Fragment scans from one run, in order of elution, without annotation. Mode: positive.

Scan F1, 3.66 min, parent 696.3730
ProductMz;Abundance
177.1197;5
193.0534;9
194.0545;4
237.0839;8
278.1387;4
281.1072;4
287.0790;4
678.3218;5
692.4749;4
696.3808;100

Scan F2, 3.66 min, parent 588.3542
ProductMz;Abundance
95.0874;10
201.1115;41
202.1164;14
228.1277;14
245.1396;17
553.3229;36
566.8285;10
571.3347;18
572.3348;12
588.3614;100

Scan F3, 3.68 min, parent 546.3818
ProductMz;Abundance
103.0784;5
133.0833;4
177.1124;6
191.1430;4
269.1989;5
339.9586;6
395.2638;6
529.3618;38
537.6929;5
546.3843;100

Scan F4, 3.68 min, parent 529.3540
ProductMz;Abundance
103.0767;46
147.0987;100
191.1242;86
193.0492;30
250.1709;29
316.2158;32
337.1620;43
424.2679;32
490.2005;33
526.3910;63

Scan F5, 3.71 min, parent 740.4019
ProductMz;Abundance
149.0590;7
193.0511;12
237.0767;7
237.0929;7
281.1004;15
387.1778;8
389.2025;8
391.2115;8
447.1851;8
740.4124;100

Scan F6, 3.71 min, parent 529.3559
ProductMz;Abundance
89.0616;100
133.0852;86
147.0944;43
192.1265;47
193.0576;44
205.1400;60
233.1747;80
244.0022;50
263.1789;50
288.2088;45

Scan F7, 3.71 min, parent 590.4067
ProductMz;Abundance
89.0600;16
101.0593;17
133.0861;19
147.1026;26
174.0764;11
177.1203;13
191.1275;19
573.3859;62
574.3936;11
590.4122;100

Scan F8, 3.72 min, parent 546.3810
ProductMz;Abundance
103.0747;11
191.1239;21
205.1431;13
307.2070;8
337.2230;10
529.3583;50
530.3583;33
538.5065;8
544.3659;9
546.3851;100

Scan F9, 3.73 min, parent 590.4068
ProductMz;Abundance
89.0619;12
103.0744;8
133.0642;7
177.1154;11
191.1299;11
293.1905;8
375.2043;8
573.3857;62
574.3953;21
590.4061;100

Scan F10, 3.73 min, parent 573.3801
ProductMz;Abundance
133.0840;100
147.1025;76
177.1122;54
235.1537;50
249.1691;70
250.2186;40
556.3517;56
570.4196;92
571.4212;60
573.3773;74

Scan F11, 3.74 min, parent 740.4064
ProductMz;Abundance
116.0659;7
133.0826;12
149.0243;13
177.1138;11
193.0500;100
237.0761;24
325.1246;24
326.1281;9
369.1534;7
413.1776;9

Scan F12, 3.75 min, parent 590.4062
ProductMz;Abundance
101.0578;14
103.0838;8
133.0885;14
179.1210;9
233.1374;7
263.1828;9
453.2986;8
573.3780;22
574.3856;8
590.4086;100

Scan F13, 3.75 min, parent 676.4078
ProductMz;Abundance
183.1037;12
184.1102;12
201.1142;100
202.1165;18
289.1621;11
315.1866;11
508.6817;12
578.3302;11
641.3766;18
676.4174;92

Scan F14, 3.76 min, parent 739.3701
ProductMz;Abundance
177.1089;34
193.0502;100
237.0739;25
334.1928;28
371.1755;26
665.2355;28
697.4885;31
701.3304;26
737.4359;24
739.3702;42

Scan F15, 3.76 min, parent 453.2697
ProductMz;Abundance
180.1397;48
193.0373;30
215.1316;36
228.1180;100
364.2490;38
411.3026;40
416.2682;48
419.2809;39
436.2782;34
438.2656;32

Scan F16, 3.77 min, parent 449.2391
ProductMz;Abundance
98.9841;100
116.9896;5
127.1501;23
155.0450;6
193.0459;5
225.1248;72
226.1311;9
304.1162;4
416.2656;9

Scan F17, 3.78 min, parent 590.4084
ProductMz;Abundance
133.0860;37
202.1467;16
314.1017;17
365.1948;19
368.2279;14
444.7454;14
573.3872;35
574.3773;23
587.8430;16
590.4081;100

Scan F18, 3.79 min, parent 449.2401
ProductMz;Abundance
98.9841;100
127.1491;17
155.0628;4
196.0703;5
199.1209;6
225.1256;87
228.1124;4
263.1690;4
416.2626;5
447.2566;7

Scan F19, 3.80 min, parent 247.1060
ProductMz;Abundance
93.0751;74
119.0531;100
120.9655;70
162.9783;40

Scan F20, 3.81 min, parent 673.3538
ProductMz;Abundance
87.0358;12
200.1006;15
225.1241;59
228.1203;13
242.0915;16
317.1555;15
370.2535;14
449.2397;100
450.2439;57
571.2927;15

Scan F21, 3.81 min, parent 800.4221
ProductMz;Abundance
193.0484;66
194.0516;23
237.0781;51
281.1098;41
333.2039;70
351.2206;42
516.1943;24
769.0566;26
797.3799;26
800.4337;100

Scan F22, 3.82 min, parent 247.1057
ProductMz;Abundance
203.0263;14
229.2391;7
247.1071;100

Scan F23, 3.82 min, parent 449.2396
ProductMz;Abundance
98.9829;100
127.1477;29
221.1343;13
225.1230;45
300.1376;16
344.2356;12
413.1776;16
433.2915;11
447.2539;42
449.2387;35

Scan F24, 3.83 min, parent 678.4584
ProductMz;Abundance
103.0759;7
133.0848;6
149.0977;6
191.1329;5
193.0446;6
228.1230;6
515.3520;6
661.4333;14
667.8600;6
678.4653;100

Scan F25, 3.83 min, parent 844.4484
ProductMz;Abundance
133.0846;12
193.0506;100
194.0600;19
237.0782;45
281.0965;33
351.2154;17
369.2416;12
827.4146;25
842.3646;16
844.4454;92

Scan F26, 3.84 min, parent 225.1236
ProductMz;Abundance
98.9835;100
123.1185;14
131.1036;12
159.9700;11
189.0909;14

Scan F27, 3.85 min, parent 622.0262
ProductMz;Abundance
198.0231;9
247.1076;9
254.1495;13
413.9803;8
476.3880;9
479.9813;9
502.3104;10
543.2447;10
618.3669;10
622.0295;100

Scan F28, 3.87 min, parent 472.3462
ProductMz;Abundance
117.0874;23
149.0209;23
193.0500;55
247.0992;23
411.0112;22
455.3268;100
456.3301;30
470.2415;24
470.3117;24
472.3449;48

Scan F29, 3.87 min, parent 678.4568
ProductMz;Abundance
147.0877;24
191.1266;22
205.1055;17
259.0292;19
364.9634;17
476.2304;17
496.2738;20
659.3760;17
676.4465;18
678.4647;100

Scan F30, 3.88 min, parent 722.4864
ProductMz;Abundance
147.1165;57
164.9186;57
191.1277;87
294.0952;65
359.0285;50
419.2173;67
487.1115;62
706.4725;57
720.3822;82
720.4763;100

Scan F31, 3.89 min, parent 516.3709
ProductMz;Abundance
110.0380;12
147.1016;11
161.1171;14
172.1015;12
193.0493;12
219.1570;19
499.3485;70
500.3680;30
514.3549;20
516.3743;100

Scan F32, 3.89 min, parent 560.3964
ProductMz;Abundance
103.0783;12
147.1025;9
161.1183;10
211.1095;8
263.1666;8
325.2242;10
543.3738;57
544.3787;8
558.3493;7
560.4045;100

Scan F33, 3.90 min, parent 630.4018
ProductMz;Abundance
133.0832;80
161.1186;100
178.1180;85
275.0963;75
277.1322;79
305.1781;87
376.2630;80
420.3439;75
615.2629;78
621.3434;92

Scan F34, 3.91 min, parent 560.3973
ProductMz;Abundance
147.1018;9
191.1289;8
205.1473;10
249.1724;7
321.2289;6
351.2392;5
543.3783;40
544.3729;15
558.3821;6
560.3998;100

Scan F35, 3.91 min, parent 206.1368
ProductMz;Abundance
76.0645;9
102.0539;6
103.0739;8
141.0904;6
160.0916;6
171.1315;6
175.1108;11
188.1283;8
189.1308;6
206.1353;100

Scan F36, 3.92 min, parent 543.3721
ProductMz;Abundance
89.0576;39
133.0835;71
158.1200;39
161.1173;66
191.1316;37
249.1672;51
263.1821;36
365.2504;50
427.2881;47
543.3728;100

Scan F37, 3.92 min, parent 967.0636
ProductMz;Abundance
250.9115;4
253.0940;4
255.1002;4
453.9453;7
565.9586;4
677.9818;6
678.9661;6
790.0110;12
922.0092;100
923.0016;25

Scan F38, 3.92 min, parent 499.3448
ProductMz;Abundance
103.0743;68
133.0894;34
193.0497;100
205.1425;34
237.0782;57
255.0851;34
261.1303;37
497.2368;43
497.3040;31
499.3497;68

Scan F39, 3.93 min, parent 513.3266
ProductMz;Abundance
89.0552;25
147.1028;18
193.0498;100
263.1941;21
350.7884;22
375.1707;22
397.1967;19
491.8135;24
499.3524;70
513.3273;20

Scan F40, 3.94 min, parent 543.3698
ProductMz;Abundance
133.0845;35
147.1024;100
161.1163;40
191.1266;56
205.1464;29
223.1281;34
249.1667;47
321.2270;30
498.5146;26
543.3701;82

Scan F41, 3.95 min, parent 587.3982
ProductMz;Abundance
89.0599;28
133.0883;59
147.1040;100
201.1537;29
409.2892;37
410.2823;46
427.2922;29
542.3344;30
552.7684;36
587.3940;82

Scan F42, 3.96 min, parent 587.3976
ProductMz;Abundance
103.0757;75
133.0850;69
248.1425;42
277.2011;62
282.7557;38
351.2209;47
375.2133;68
453.3184;54
577.3486;39
587.3983;100

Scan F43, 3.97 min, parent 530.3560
ProductMz;Abundance
87.0473;49
193.0480;56
237.0741;31
248.2070;32
276.1955;30
301.2355;31
325.1280;37
513.3231;33
514.3450;33
530.3563;100

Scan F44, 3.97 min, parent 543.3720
ProductMz;Abundance
103.0726;55
191.1294;100
193.0533;93
205.1441;55
237.0698;62
308.2049;64
350.2162;51
425.7155;47
466.3792;53
539.8095;60

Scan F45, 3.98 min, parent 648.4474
ProductMz;Abundance
133.0849;4
177.1110;3
191.1281;7
260.0742;4
614.4183;3
631.4278;22
632.4357;11
646.4128;3
646.4352;3
648.4537;100

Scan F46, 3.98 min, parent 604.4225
ProductMz;Abundance
129.0909;8
133.0853;17
147.1011;11
177.1054;9
191.1334;8
281.0995;7
337.2227;7
587.4031;29
588.3989;12
604.4272;100

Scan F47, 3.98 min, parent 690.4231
ProductMz;Abundance
117.0958;8
215.1262;50
216.1351;13
303.1794;8
347.2036;9
544.3408;7
659.8109;7
673.3929;11
674.4003;7
690.4260;100

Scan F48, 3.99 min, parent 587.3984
ProductMz;Abundance
129.0945;27
133.0862;45
146.0610;28
147.1018;100
191.1255;96
193.0489;34
205.1444;46
249.1702;33
349.1783;30
587.4014;40

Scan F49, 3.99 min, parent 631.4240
ProductMz;Abundance
133.0866;40
147.1022;52
191.1249;36
201.1368;23
249.1683;31
290.1394;23
295.1633;24
365.4128;23
409.2818;26
631.4305;100

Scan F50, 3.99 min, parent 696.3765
ProductMz;Abundance
129.0902;26
229.1161;24
357.1729;22
443.9645;22
447.0439;22
453.3076;19
501.7410;19
692.4783;21
693.4739;100
696.3755;87

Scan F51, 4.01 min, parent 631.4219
ProductMz;Abundance
133.0945;48
191.1255;65
203.1157;46
235.1546;60
249.1729;60
251.1692;47
395.2603;50
421.2881;43
629.3766;44
631.4139;100

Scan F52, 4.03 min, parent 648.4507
ProductMz;Abundance
97.0640;10
99.0825;9
117.0956;19
133.0841;26
337.2265;15
630.3093;16
631.4229;24
632.4359;10
646.3773;11
648.4540;100

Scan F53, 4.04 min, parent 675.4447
ProductMz;Abundance
89.0587;50
134.0915;93
147.1015;99
177.1071;100
205.1374;79
261.1665;51
271.1023;55
293.1900;73
660.3415;82
675.4506;58

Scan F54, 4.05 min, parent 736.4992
ProductMz;Abundance
101.0748;7
103.0756;12
191.1258;7
293.1931;6
518.2464;5
557.6495;5
719.4604;12
719.5024;5
720.4766;5
736.5061;100

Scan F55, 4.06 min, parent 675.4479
ProductMz;Abundance
89.0587;34
133.0924;37
170.1039;31
237.1681;31
283.1348;34
333.2206;37
474.7618;35
527.1277;35
673.3857;43
675.4527;100

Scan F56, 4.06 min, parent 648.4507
ProductMz;Abundance
177.1165;30
283.1057;19
383.9384;18
424.6505;22
565.2730;19
631.4076;19
631.4432;23
646.3156;26
646.4229;19
648.4475;100

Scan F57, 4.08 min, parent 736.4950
ProductMz;Abundance
177.1117;21
243.1339;24
381.1827;18
388.2170;22
481.3143;20
555.3788;16
676.4326;17
719.4645;30
734.4916;17
736.5021;100

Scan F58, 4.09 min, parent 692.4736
ProductMz;Abundance
164.9225;23
209.0441;14
222.1402;15
277.1691;15
317.1668;17
399.2257;14
430.2191;16
466.2220;14
676.3301;17
692.4743;100

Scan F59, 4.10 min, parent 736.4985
ProductMz;Abundance
176.1351;15
235.1543;15
249.0868;14
278.1857;14
307.1934;19
579.2814;16
606.1080;14
719.4883;15
734.4980;23
736.4963;100

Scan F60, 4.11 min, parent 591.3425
ProductMz;Abundance
91.0538;31
233.1341;31
245.1759;19
278.1921;100
312.0733;19
312.6712;28
332.2235;27
486.1123;21
493.8755;21
574.9396;20

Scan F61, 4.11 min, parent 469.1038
ProductMz;Abundance
117.0922;48
133.0854;54
159.1053;76
175.1029;53
175.1326;100
215.1270;56
373.2134;50
391.1179;48
424.7134;55
467.3231;51

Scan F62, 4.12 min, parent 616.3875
ProductMz;Abundance
149.0258;9
177.1070;14
222.0957;10
229.1423;84
230.1469;15
317.1881;12
347.6794;11
599.3610;19
614.4081;10
616.3848;100

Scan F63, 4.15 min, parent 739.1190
ProductMz;Abundance
156.0121;5
193.0535;10
243.1356;4
381.0570;100
382.0613;27
383.0623;4
389.1942;6
422.0826;18
736.4960;4

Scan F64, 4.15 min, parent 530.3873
ProductMz;Abundance
101.0628;54
103.0737;100
193.0555;35
205.1551;33
219.1607;70
440.2829;44
459.0647;38
513.3710;53
514.3592;47
530.3819;79

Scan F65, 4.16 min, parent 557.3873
ProductMz;Abundance
87.0825;42
89.0635;62
103.0751;83
161.1169;73
193.0509;44
205.1372;100
219.1575;48
233.1729;42
263.1847;66
534.7917;55

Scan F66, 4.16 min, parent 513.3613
ProductMz;Abundance
103.0773;44
161.1261;42
170.1509;43
235.1292;52
311.2130;41
397.0252;100
415.0399;48
447.0598;66
511.2867;47
511.4088;62

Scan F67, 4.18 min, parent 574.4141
ProductMz;Abundance
205.1401;11
206.0828;11
219.1594;24
263.1520;12
386.2102;10
449.7414;10
459.0506;12
557.3791;36
559.2753;12
574.4129;100

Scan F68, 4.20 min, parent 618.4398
ProductMz;Abundance
103.0753;19
133.0851;19
147.1048;21
205.1553;12
263.1834;10
413.9798;11
508.2636;9
601.4089;49
602.4255;17
618.4384;100

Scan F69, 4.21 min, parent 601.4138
ProductMz;Abundance
147.0995;51
161.1152;69
199.0922;39
220.1621;37
249.1685;43
277.2000;39
295.1648;37
409.2718;38
554.8464;44
601.4147;100

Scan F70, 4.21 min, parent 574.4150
ProductMz;Abundance
205.1421;23
220.1564;22
254.1283;22
272.1836;19
295.1679;23
297.1425;19
431.7298;20
558.3923;24
572.3974;27
574.4193;100

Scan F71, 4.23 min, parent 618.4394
ProductMz;Abundance
101.0555;9
103.0811;11
147.1010;12
191.1284;9
321.2354;10
379.2654;10
456.0342;10
601.4089;16
602.4206;12
618.4371;100

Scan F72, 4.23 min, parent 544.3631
ProductMz;Abundance
257.1839;22
265.2025;23
367.6831;23
385.2312;22
481.2813;25
497.2951;22
498.4936;26
501.0583;22
527.3578;55
544.3605;100

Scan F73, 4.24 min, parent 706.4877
ProductMz;Abundance
99.0824;6
133.0876;13
190.1084;5
193.0502;6
351.2562;5
373.2036;5
578.2664;5
689.4655;6
690.4730;6
706.4938;100

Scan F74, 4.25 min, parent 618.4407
ProductMz;Abundance
147.1045;32
177.1131;23
193.0464;25
262.1024;30
380.8157;25
615.3938;30
615.4747;22
616.3251;30
616.3712;35
618.4338;100

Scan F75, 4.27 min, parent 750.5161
ProductMz;Abundance
133.0845;14
228.1376;10
351.2503;21
409.2517;9
417.1496;10
503.2980;9
691.0834;9
713.2286;10
733.4828;15
750.5173;100

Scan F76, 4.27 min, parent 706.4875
ProductMz;Abundance
103.0760;14
219.1216;9
317.2204;7
351.2060;7
359.2205;8
368.2161;8
519.6049;6
689.4641;14
704.4861;10
706.4926;100

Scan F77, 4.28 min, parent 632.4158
ProductMz;Abundance
101.0647;9
133.0856;9
219.1769;9
228.1305;11
359.2172;18
360.2231;18
595.2202;9
615.3930;12
630.4085;11
632.4163;100

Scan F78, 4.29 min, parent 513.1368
ProductMz;Abundance
133.0867;12
177.1134;10
185.8927;10
237.1418;22
316.2901;10
462.2805;11
490.1684;8
510.3995;8
511.4037;14
513.1322;100

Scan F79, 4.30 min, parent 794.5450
ProductMz;Abundance
89.0591;7
133.0955;6
177.1226;8
219.1566;6
616.8181;7
655.3333;9
720.5093;6
777.5183;7
792.5436;7
794.5389;100

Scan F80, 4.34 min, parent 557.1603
ProductMz;Abundance
139.0339;5
177.1129;6
184.1385;8
199.1021;6
215.0258;7
369.1565;5
415.2538;6
554.4246;17
555.4332;7
557.1656;100

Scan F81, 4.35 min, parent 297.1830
ProductMz;Abundance
95.0865;27
125.1075;18
145.1042;29
197.1343;27
198.2218;21
209.1300;19
231.1696;21
251.1737;30
268.7881;18
297.1835;100

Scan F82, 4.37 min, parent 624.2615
ProductMz;Abundance
279.1516;10
329.0341;10
385.0895;30
429.1154;33
430.1240;13
574.3739;10
605.2073;11
621.3865;14
622.0255;100
624.2561;22

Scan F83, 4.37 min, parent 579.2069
ProductMz;Abundance
193.0533;32
228.1169;35
260.1425;12
277.1234;10
375.2096;10
385.0896;100
386.1046;16
429.0979;14
576.4073;14
577.3544;29

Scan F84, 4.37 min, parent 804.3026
ProductMz;Abundance
193.0506;25
243.9715;18
257.8896;16
339.0053;20
454.1010;18
572.2897;20
579.3910;23
649.3315;20
791.3398;20
804.3044;100

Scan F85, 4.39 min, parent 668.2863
ProductMz;Abundance
237.0787;14
385.1011;51
429.1412;14
473.1335;17
513.1163;17
622.0278;34
650.2435;16
665.3884;24
666.4129;31
668.2884;100

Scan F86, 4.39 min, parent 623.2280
ProductMz;Abundance
193.0498;15
237.0742;13
341.0627;18
385.0895;100
386.1006;20
429.1225;23
430.1237;16
553.0713;8
558.0064;9
605.2229;11

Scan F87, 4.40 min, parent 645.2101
ProductMz;Abundance
133.0851;2
193.0426;2
193.0570;2
237.0721;3
387.0980;3
449.3783;2
642.2663;2
642.4916;3
643.4872;3
645.2161;100

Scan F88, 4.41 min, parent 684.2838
ProductMz;Abundance
193.0496;12
281.1039;7
341.0619;10
385.0913;100
386.0916;15
429.1165;36
667.2545;32
681.4373;10
682.4407;8
684.2838;41

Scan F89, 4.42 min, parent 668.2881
ProductMz;Abundance
193.0477;12
206.1386;8
228.1182;6
341.0629;9
345.0197;7
385.0934;100
386.0906;6
429.1203;18
521.2930;7
665.3944;9

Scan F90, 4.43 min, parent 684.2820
ProductMz;Abundance
341.0704;17
385.0916;100
386.0891;18
429.1156;27
517.1613;10
667.2624;55
668.2581;14
681.4365;78
682.4305;27
684.2865;62

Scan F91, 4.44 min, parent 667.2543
ProductMz;Abundance
155.1077;34
201.1134;31
315.2050;38
353.2217;28
372.2169;28
385.0923;100
386.1000;31
413.2917;32
622.0408;83
649.3640;29

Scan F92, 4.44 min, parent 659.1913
ProductMz;Abundance
103.0747;55
133.0937;40
147.1015;41
172.0975;36
228.1153;41
322.1508;44
351.2203;48
380.2671;38
652.3152;36
659.1959;100

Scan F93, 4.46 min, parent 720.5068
ProductMz;Abundance
103.0749;20
161.1187;15
257.1544;8
326.2365;8
355.6557;9
371.1838;12
433.1110;8
444.3528;8
703.4909;9
720.5121;100

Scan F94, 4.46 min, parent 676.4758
ProductMz;Abundance
103.0732;100
131.1057;30
205.1457;44
219.1647;33
229.1673;36
393.1555;40
511.1606;40
590.3339;41
659.4649;97
674.4330;79

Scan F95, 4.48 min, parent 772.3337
ProductMz;Abundance
133.0840;10
193.0509;7
341.0683;6
385.0937;45
386.0923;14
429.1150;8
755.3162;15
769.4882;100
770.4984;45
772.3350;40

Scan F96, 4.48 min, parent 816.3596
ProductMz;Abundance
193.0523;18
341.0658;17
385.0923;100
386.0914;42
429.1181;43
473.1466;13
799.3385;20
813.5212;48
814.5252;37
816.3638;98

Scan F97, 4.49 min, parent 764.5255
ProductMz;Abundance
101.0566;7
191.1256;8
205.1391;12
250.1918;9
317.2127;12
547.8962;8
623.6835;9
747.5198;8
748.5206;10
764.5315;100

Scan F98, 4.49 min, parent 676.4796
ProductMz;Abundance
89.0694;11
115.0763;12
175.0986;12
279.0894;14
370.2311;11
565.1193;12
576.3112;10
599.3728;10
674.4393;12
676.4838;100

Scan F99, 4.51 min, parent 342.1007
ProductMz;Abundance
279.0982;5
301.0737;100
302.0778;20
342.0988;21

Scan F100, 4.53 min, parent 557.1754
ProductMz;Abundance
101.0615;11
201.0446;15
279.0928;100
280.0986;25
281.1002;10
301.0750;34
342.1113;15
541.3515;13
554.4012;13
555.2522;10

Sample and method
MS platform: maXis
Study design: Skin swab extracts from human subjects, including lesions, were analysed by LC-MS/MS for untargeted metabolomics. Swabs were arranged on two plates, with blanks, pooled QCs, saline and lotion controls.
Run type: blank
Dataset: skin swabs
